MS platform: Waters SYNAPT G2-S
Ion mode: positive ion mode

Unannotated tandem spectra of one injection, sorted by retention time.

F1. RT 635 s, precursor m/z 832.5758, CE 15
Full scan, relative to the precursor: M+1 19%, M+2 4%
{"mz": [86.0967,125.0000,184.0733,185.0763,186.0783,652.6003,776.5969,830.5682,832.5757],
 "intensity": [9,7,100,15,2,3,2,3,17]}

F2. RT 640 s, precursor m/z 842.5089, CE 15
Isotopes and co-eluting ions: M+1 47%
{"mz": [81.0695,124.9994,184.0735,185.0780,227.2001,228.2000,524.3810,560.3315,621.4837,623.5049,643.5917,659.4495,661.4567,661.4871,711.7261,713.7800,721.1289,783.4210,783.4379,784.4283,784.4431,785.4510,786.4429,786.4614,793.4739,824.5590,826.6066,842.5090],
 "intensity": [5,4,100,5,7,4,4,4,7,3,4,11,11,3,3,4,3,16,48,14,20,37,7,13,4,4,3,88]}

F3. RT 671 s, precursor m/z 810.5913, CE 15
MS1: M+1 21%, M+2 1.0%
{"mz": [86.0969,125.0003,184.0734,185.0768,186.0775,808.5822,810.5896],
 "intensity": [8,8,100,14,6,3,12]}

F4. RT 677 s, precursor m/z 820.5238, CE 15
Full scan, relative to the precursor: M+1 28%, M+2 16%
{"mz": [86.0963,124.9995,184.0733,761.4568,762.4470,820.5249],
 "intensity": [10,8,100,3,4,11]}

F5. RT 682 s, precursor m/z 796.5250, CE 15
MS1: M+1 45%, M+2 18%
{"mz": [86.0941,184.0747,227.0389,337.2771,397.9500,467.1085,473.8219,494.3798,511.3657,555.7229,570.5814,572.1553,640.7083,676.0266,693.7380,705.4340,707.5426,708.1139,725.4357,737.4425,737.4536,737.9211,738.4587,738.9094,739.4585,774.2786,796.5172,796.5359],
 "intensity": [12,84,9,8,12,8,10,9,8,8,10,8,10,7,9,8,7,7,7,32,73,8,36,8,19,8,100,24]}

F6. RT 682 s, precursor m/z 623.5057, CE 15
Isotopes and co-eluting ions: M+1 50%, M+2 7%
{"mz": [81.0734,91.0548,105.0693,109.1011,115.0567,119.0878,123.1614,137.1303,145.1051,156.0922,157.1001,159.1148,159.9798,173.1342,201.1601,217.9297,239.2800,295.8023,297.2785,342.0424,351.9865,543.1028,556.7148,579.5091,613.9905,623.5065],
 "intensity": [6,8,11,6,7,6,8,9,20,14,6,7,8,6,6,6,15,14,11,6,15,8,8,15,7,100]}

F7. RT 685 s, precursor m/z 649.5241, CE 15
{"mz": [79.0553,83.0855,117.0731,120.0904,129.9955,134.1076,145.1010,147.1187,149.1327,149.8728,153.0693,154.0769,159.1145,163.1387,171.1130,171.7958,197.1209,228.2032,264.2710,341.2983,429.3719,492.1605,602.6320,632.6332,632.6445,633.6316,649.5182,649.5298],
 "intensity": [24,34,19,33,25,23,23,28,31,19,18,41,21,65,23,23,23,23,62,22,29,18,29,24,27,39,67,100]}

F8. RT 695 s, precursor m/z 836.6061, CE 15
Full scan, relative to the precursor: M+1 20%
{"mz": [86.0966,124.9996,184.0735,185.0772,186.0780,834.5998,836.6070],
 "intensity": [11,8,100,14,4,3,19]}

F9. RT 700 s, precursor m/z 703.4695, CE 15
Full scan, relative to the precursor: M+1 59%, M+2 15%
{"mz": [86.0960,124.9995,125.0465,171.1340,184.0733,185.0778,406.0839],
 "intensity": [14,6,3,2,100,10,2]}

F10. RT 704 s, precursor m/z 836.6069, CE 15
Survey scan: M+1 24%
{"mz": [86.0967,87.1004,124.9999,184.0733,185.0767,186.0787,834.6006,836.6086],
 "intensity": [8,3,6,100,12,2,2,25]}

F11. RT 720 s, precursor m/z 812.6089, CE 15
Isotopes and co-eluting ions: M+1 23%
{"mz": [86.0969,124.9996,184.0733,185.0761,812.6113],
 "intensity": [9,10,100,14,17]}

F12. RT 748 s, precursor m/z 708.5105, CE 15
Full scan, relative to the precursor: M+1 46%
{"mz": [218.1940,364.7518,383.1430,439.1963,439.2066,440.1906,440.2034,495.2553,495.2680,495.9395,496.2709,497.2792,551.3284,551.5030,552.3297,553.3469,584.1023,587.6179,607.3939,608.3843,608.3953,608.4072,614.7364,663.4490,663.4658,664.4578,665.4603,666.4570],
 "intensity": [7,7,13,10,15,7,11,32,100,7,70,12,81,7,10,8,7,9,46,13,30,14,7,54,13,55,17,8]}
